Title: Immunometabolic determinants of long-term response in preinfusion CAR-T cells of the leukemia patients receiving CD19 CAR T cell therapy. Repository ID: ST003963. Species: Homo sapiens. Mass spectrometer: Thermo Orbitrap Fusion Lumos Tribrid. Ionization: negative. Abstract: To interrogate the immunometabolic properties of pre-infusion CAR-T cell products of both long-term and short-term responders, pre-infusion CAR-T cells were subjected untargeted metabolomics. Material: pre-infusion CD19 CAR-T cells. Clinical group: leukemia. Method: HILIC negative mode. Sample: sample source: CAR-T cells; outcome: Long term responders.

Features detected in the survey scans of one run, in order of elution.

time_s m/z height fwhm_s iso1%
310 260.8160 4.5e4 5 -
310 121.9441 4.3e4 3 -
310 178.2919 3.5e4 5 -
310 186.9335 3.2e4 11 -
310 254.9388 3.0e4 3 -
311 155.8657 2.7e5 4 -
311 275.0358 2.1e5 4 -
311 260.0708 2.0e5 11 9
311 157.0367 1.7e5 4 -
311 202.0919 1.6e5 11 -
311 198.9548 1.6e5 4 -
311 371.1045 1.4e5 4 17
311 174.9642 1.4e5 7 -
311 202.0612 1.3e5 22 -
311 172.8425 1.3e5 3 -
311 174.8395 1.2e5 4 -
311 189.8615 9.6e4 4 -
311 182.9300 8.3e4 3 -
311 151.0262 8.0e4 4 -
311 159.8452 7.9e4 4 -
311 292.0608 7.6e4 11 -
311 398.1041 7.1e4 4 -
311 195.0450 6.8e4 4 -
311 163.8398 6.7e4 6 -
311 184.9380 6.7e4 12 -
311 213.0170 5.7e4 4 -
311 170.9112 5.5e4 4 -
311 176.9612 5.1e4 5 -
311 342.0780 5.0e4 3 -
311 124.9914 4.5e4 5 -
311 165.8372 4.4e4 4 -
311 154.8688 4.2e4 4 -
311 193.8543 4.0e4 4 -
311 328.0623 3.5e4 4 -
311 278.9749 3.5e4 2 -
311 184.9274 3.5e4 3 -
311 222.9908 3.5e4 3 -
311 266.9242 3.5e4 3 -
311 173.9679 3.5e4 5 -
311 265.0374 3.5e4 2 -
311 231.0875 3.2e4 62 -
311 125.9000 3.2e4 24 -
311 281.0697 3.2e4 3 -
311 144.8697 2.4e5 4 -
311 146.8668 2.2e5 4 -
311 166.8355 2.2e5 4 -
311 191.0198 2.0e5 4 -
311 201.8031 1.8e5 4 -
311 161.8423 1.0e5 5 -
311 193.8155 8.3e4 3 -
311 108.9020 8.1e4 4 -
311 168.9142 7.9e4 5 -
311 277.0328 7.4e4 3 -
311 148.8638 7.2e4 3 -
311 168.8323 7.1e4 4 -
311 215.8605 6.1e4 3 -
311 96.9221 6.0e4 4 -
311 132.8679 5.9e4 14 -
311 217.8580 5.4e4 3 -
311 157.8628 5.2e4 3 -
311 469.1416 4.7e4 4 -
311 321.0645 4.6e4 4 -
311 176.8366 4.6e4 3 -
311 300.0673 4.4e4 4 -
311 196.8116 4.2e4 3 -
311 110.8991 4.1e4 5 -
311 202.0449 3.9e4 5 -
311 155.9112 3.8e4 4 -
311 156.8658 3.8e4 4 -
311 152.0023 3.8e4 8 -
311 442.1420 3.6e4 3 -
311 204.8246 3.3e4 2 -
311 170.0823 3.1e4 10 -
311 129.9945 3.0e4 3 -
312 112.9992 3.3e5 12 -
312 286.9118 2.2e5 7 -
312 219.8551 6.9e4 5 -
312 134.8652 4.1e4 9 -
312 242.8798 3.8e4 3 -
312 287.9115 3.3e4 6 -
312 128.9992 3.0e4 4 -
312 221.8521 6.5e4 5 -
314 312.9085 4.9e4 13 -
317 330.9191 8.6e4 9 26
317 276.9316 6.2e4 10 -
317 258.9210 6.8e4 10 -
319 108.9199 4.2e4 13 -
319 277.0830 4.2e4 5 -
322 116.0100 9.4e4 23 -
323 166.1325 2.1e5 8 8
325 158.8468 1.0e5 12 -
326 202.0900 2.6e5 12 -
326 202.0883 2.0e5 12 -
326 202.0612 9.3e4 15 -
326 178.8588 3.1e4 25 -
327 128.9993 2.5e5 5 -
327 130.9963 1.7e5 5 -
327 223.0289 1.5e5 4 -
327 225.0260 1.4e5 4 -
327 227.0232 5.5e4 4 -
327 183.9996 3.0e4 7 -
327 132.9934 3.0e4 5 -
328 180.8597 4.8e4 30 -
328 174.8609 3.0e4 34 -
328 303.0502 1.4e5 9 13
328 202.0580 7.4e4 8 -
328 152.1169 6.9e4 19 -
329 202.0464 3.4e4 5 -
331 91.0302 1.0e5 10 -
332 195.9764 1.3e5 11 -
332 127.9435 3.4e4 13 -
332 202.0496 3.1e4 5 -
333 105.0194 1.2e5 15 -
333 142.0510 8.3e4 38 -
333 133.0521 7.4e4 15 -
333 129.0387 5.2e4 19 -
333 197.0127 3.8e4 13 -
334 129.0194 3.4e5 29 7
334 131.0350 2.9e5 16 -
334 77.0546 1.1e5 14 -
334 120.0605 1.1e5 26 -
334 94.9906 9.5e4 10 -
334 136.9912 8.6e4 16 -
334 156.0303 6.8e4 33 -
334 106.0776 6.7e4 17 -
334 202.0897 1.9e5 7 -
334 187.0977 7.7e4 25 -
334 96.9876 4.2e4 11 -
334 75.0106 3.2e4 6 -
335 150.0675 5.8e4 18 -
335 108.9199 5.2e4 12 -
335 74.9402 4.7e4 28 -
335 258.9210 4.1e4 13 -
336 74.0247 4.7e4 102 -
336 162.9825 4.5e4 15 -
336 89.0074 3.6e4 18 -
336 114.0027 3.8e4 28 -
336 174.0458 3.3e4 8 -
337 72.9431 2.7e5 28 -
337 142.9730 2.6e5 11 -
337 140.9759 2.5e5 11 -
337 87.9727 2.1e5 12 -
337 125.9464 1.0e5 12 -
337 193.9792 9.1e4 11 -
337 199.0364 7.5e4 34 -
337 144.9919 4.1e4 35 -
337 134.0361 4.1e4 20 -
337 159.0300 3.8e4 42 -
337 133.0143 3.0e4 15 -
337 89.9697 1.5e5 11 -
337 123.9494 1.1e5 12 -
337 144.9700 8.2e4 12 -
337 197.9735 5.7e4 11 -
337 106.9229 5.2e4 12 -
337 94.9950 4.7e4 42 -
338 103.0038 2.3e5 9 -
338 130.9574 1.2e5 22 -
338 143.0359 9.4e4 161 -
338 88.0670 5.2e4 15 -
338 132.9544 4.8e4 22 -
338 104.0100 4.8e4 9 -
339 173.0819 9.3e4 23 -
340 116.0099 1.1e5 3 -
341 202.0377 5.1e4 2 -
341 170.0459 3.9e4 41 -
341 202.0633 2.3e5 8 -
341 150.0422 5.9e4 7 -
342 96.9696 2.2e5 5 -
342 78.9591 1.3e5 4 -
342 157.0256 4.8e4 30 -
342 132.9464 4.8e4 4 -
342 151.8742 3.1e4 5 -
342 132.9003 2.1e5 5 -
342 201.8029 2.0e5 5 -
342 91.0302 1.2e5 6 -
342 110.8991 1.1e5 5 -
342 174.8396 1.1e5 5 -
342 173.0455 7.2e4 6 -
342 111.0088 6.0e4 30 -
342 144.0303 4.7e4 29 -
342 187.0612 4.6e4 11 -
342 172.8305 4.2e4 5 -
342 231.0875 4.0e4 9 -
342 138.8901 4.0e4 5 -
342 243.8997 3.6e4 5 -
342 444.1390 3.2e4 4 -
342 100.0405 3.1e4 40 -
342 318.0611 3.0e4 4 -
342 242.8798 3.0e4 4 -
342 191.8163 3.0e4 4 -
343 135.9451 2.9e5 18 -
343 239.9054 2.8e5 6 11
343 275.0358 2.4e5 4 -
343 371.1047 2.4e5 4 14
343 173.0042 2.3e5 23 -
343 288.9089 2.0e5 4 -
343 292.8914 1.7e5 3 -
343 108.9020 1.5e5 5 -
343 159.0663 1.5e5 25 -
343 172.8425 1.2e5 5 -
343 364.8891 1.2e5 4 -
343 195.0450 1.2e5 5 -
343 198.9547 1.1e5 4 -
343 164.8394 1.1e5 4 -
343 370.8687 9.8e4 3 36
343 215.0923 9.6e4 5 -
343 162.8424 9.6e4 5 -
343 175.0013 9.5e4 9 -
343 277.0329 8.9e4 4 -
343 310.9021 8.7e4 4 -
343 229.1556 8.1e4 3 -
343 442.1419 7.9e4 5 -
343 321.0646 7.6e4 4 -
343 217.8580 7.5e4 4 -
343 157.8628 7.4e4 5 -
343 210.8420 7.4e4 3 -
343 233.9242 7.1e4 4 -
343 184.9381 6.9e4 4 -
343 252.9415 6.9e4 4 -
343 287.9116 6.9e4 4 -
343 260.0708 6.8e4 5 -
343 267.0540 6.6e4 5 -
343 170.8332 6.6e4 5 -
343 215.8606 6.6e4 3 -
343 276.9780 6.3e4 3 -
343 363.0701 6.3e4 4 -
343 236.1054 6.1e4 6 -
343 366.8862 5.8e4 5 -
343 147.0300 5.8e4 22 -
343 242.1762 5.6e4 29 -
343 144.8697 5.5e4 5 -
343 146.8668 5.4e4 5 -
343 220.9709 5.4e4 5 -
343 156.8659 5.4e4 5 -
343 170.0823 5.1e4 4 -
343 161.8424 4.9e4 6 -
343 221.1546 4.9e4 21 -
343 295.0852 4.9e4 5 -
343 300.0676 4.9e4 4 -
343 284.7749 4.9e4 3 -
343 224.0244 4.7e4 4 -
343 342.0782 4.7e4 4 -
343 114.9341 4.7e4 6 -
343 469.1416 4.7e4 5 -
343 540.1792 4.6e4 4 -
343 166.8356 4.6e4 5 -
343 328.0623 4.5e4 4 -
343 213.0170 4.4e4 10 -
343 226.0214 4.4e4 4 -
343 265.0375 4.3e4 3 -
343 176.8366 4.3e4 5 -
343 168.8363 3.9e4 5 -
343 442.8670 3.8e4 3 -
343 328.9589 3.7e4 3 -
343 238.9127 3.6e4 5 -
343 244.8928 3.5e4 3 -
343 159.8452 3.4e4 4 -
343 212.8392 3.3e4 2 -
343 363.1117 3.0e4 6 -
343 186.9336 3.0e4 6 -
343 260.8160 3.0e4 6 -
343 315.0486 3.0e4 4 -
343 96.9221 1.6e5 4 -
343 137.9406 1.1e5 17 -
343 268.8008 8.8e4 3 -
343 236.9529 6.4e4 4 -
343 129.9945 6.2e4 4 -
343 219.8551 6.0e4 5 -
343 270.7980 5.9e4 3 -
343 208.8449 5.6e4 3 -
343 266.8037 5.1e4 3 -
343 335.0805 5.0e4 4 -
343 131.9916 5.0e4 3 -
343 242.8965 4.7e4 3 -
343 301.0515 3.6e4 4 -
343 286.0506 3.3e4 6 -
343 122.9758 3.3e4 8 -
343 226.8160 3.0e4 3 -
343 228.1602 2.9e4 31 -
344 115.0037 3.1e5 34 -
344 202.0994 1.3e5 3 -
344 150.8867 9.9e4 4 -
344 152.8838 9.5e4 4 -
344 201.6864 6.7e4 3 -
344 201.3521 4.8e4 6 -
344 202.8094 4.4e4 9 -
344 171.0412 4.1e4 6 -
344 245.1031 3.6e4 13 -
344 217.1080 3.6e4 8 -
344 196.8772 3.4e4 5 -
344 177.9131 3.3e4 3 -
344 309.1011 3.3e4 6 -
344 219.8453 2.1e5 6 -
344 116.0100 2.1e5 9 -
344 261.8923 1.7e5 5 -
344 221.8423 1.4e5 6 -
344 263.8892 1.2e5 5 -
344 256.8219 1.1e5 6 -
344 258.8189 1.0e5 6 -
344 253.8267 9.8e4 6 -
344 261.8130 7.6e4 6 -
344 154.8688 7.5e4 6 -
344 193.8156 7.0e4 5 -
344 398.1042 6.6e4 6 -
344 297.8690 6.5e4 5 -
344 299.8660 6.3e4 6 -
344 160.9356 6.3e4 6 -
344 232.8536 4.8e4 5 -
344 71.0138 4.1e4 35 -
344 294.1791 3.4e4 12 -
344 234.8507 3.3e4 5 -
344 196.8115 3.2e4 5 -
344 246.9136 3.1e4 12 -
345 213.8797 1.1e5 5 -
345 177.9032 4.5e4 6 -
345 215.8768 4.4e4 5 -
345 202.0497 4.3e4 7 -
345 315.8334 3.9e4 3 -
345 154.9283 3.4e4 16 -
346 225.0259 3.2e5 6 -
346 128.9992 2.1e5 6 -
346 130.9963 1.3e5 6 -
346 227.0231 1.0e5 6 -
346 335.7965 7.6e4 4 -
346 319.0558 6.2e4 4 -
346 413.0858 5.2e4 4 -
346 317.0589 4.9e4 3 -
346 411.0888 3.8e4 5 -
346 509.1126 3.5e4 4 -
346 282.9845 3.4e4 6 -
346 250.0478 3.4e4 7 -
346 321.0528 3.4e4 5 -
346 97.9650 3.0e4 9 -
346 252.0450 3.0e4 7 -
347 72.9931 2.9e5 259 -
347 297.8228 2.1e5 4 -
347 299.8198 1.3e5 4 -
347 333.7996 7.0e4 4 -
347 263.9399 5.1e4 5 -
347 415.0828 3.1e4 4 -
347 201.6833 6.7e4 10 -
347 151.0613 4.0e4 3 -
348 76.9700 6.6e4 36 -
348 215.0144 5.3e4 4 -
348 113.9890 4.3e4 65 -
348 201.0773 4.1e4 23 -
348 143.0462 3.5e4 13 -
348 120.0166 3.5e4 4 -
348 137.0275 3.1e4 9 -
348 185.0122 2.9e4 4 -
348 221.0306 8.1e4 4 -
348 197.0934 3.3e4 38 -
349 209.9339 2.1e5 16 11
349 227.0591 8.4e4 4 -
349 336.8987 6.2e4 8 -
349 212.9280 5.6e4 21 -
349 148.9912 5.1e4 5 -
349 255.8805 4.3e4 16 -
349 291.8572 4.2e4 15 -
349 251.9812 3.5e4 5 -
349 276.9315 3.1e4 11 -
349 250.9815 3.4e5 6 -
349 262.9895 1.4e5 5 -
349 252.9785 1.2e5 8 -
349 287.9115 1.2e5 15 -
349 234.9215 9.4e4 15 -
349 272.8831 7.1e4 15 -
349 328.9589 5.6e4 7 -
350 233.9242 1.3e5 31 -
350 364.8892 1.0e5 15 -
350 268.9013 6.1e4 6 -
350 289.9085 4.8e4 14 -
350 330.9559 3.1e4 4 -
350 290.9058 3.1e4 13 -
350 270.8983 3.0e4 5 -
351 243.9679 1.3e5 13 -
351 75.0106 3.1e4 15 -
351 155.0463 1.0e5 9 -
351 201.6862 5.1e4 4 -
351 75.0100 3.7e4 15 -
351 112.9878 3.2e4 23 -
352 189.0340 2.7e5 7 -
352 116.0100 1.9e5 8 -
352 257.8191 1.6e5 3 -
352 255.8221 1.6e5 3 -
352 213.8796 1.2e5 7 -
352 197.8083 1.0e5 4 -
352 195.8111 6.5e4 5 -
352 259.8160 5.8e4 3 -
352 177.9033 4.9e4 6 -
352 199.8056 4.3e4 4 -
352 215.8768 4.3e4 8 -
352 160.9356 3.8e4 7 -
352 255.9266 3.5e4 14 -
353 156.9909 5.7e4 20 -
354 91.0301 1.3e5 29 -
354 99.9258 7.8e4 27 -
355 121.9441 7.2e4 29 -
355 210.8420 5.8e4 12 -
355 186.0773 5.7e4 9 -
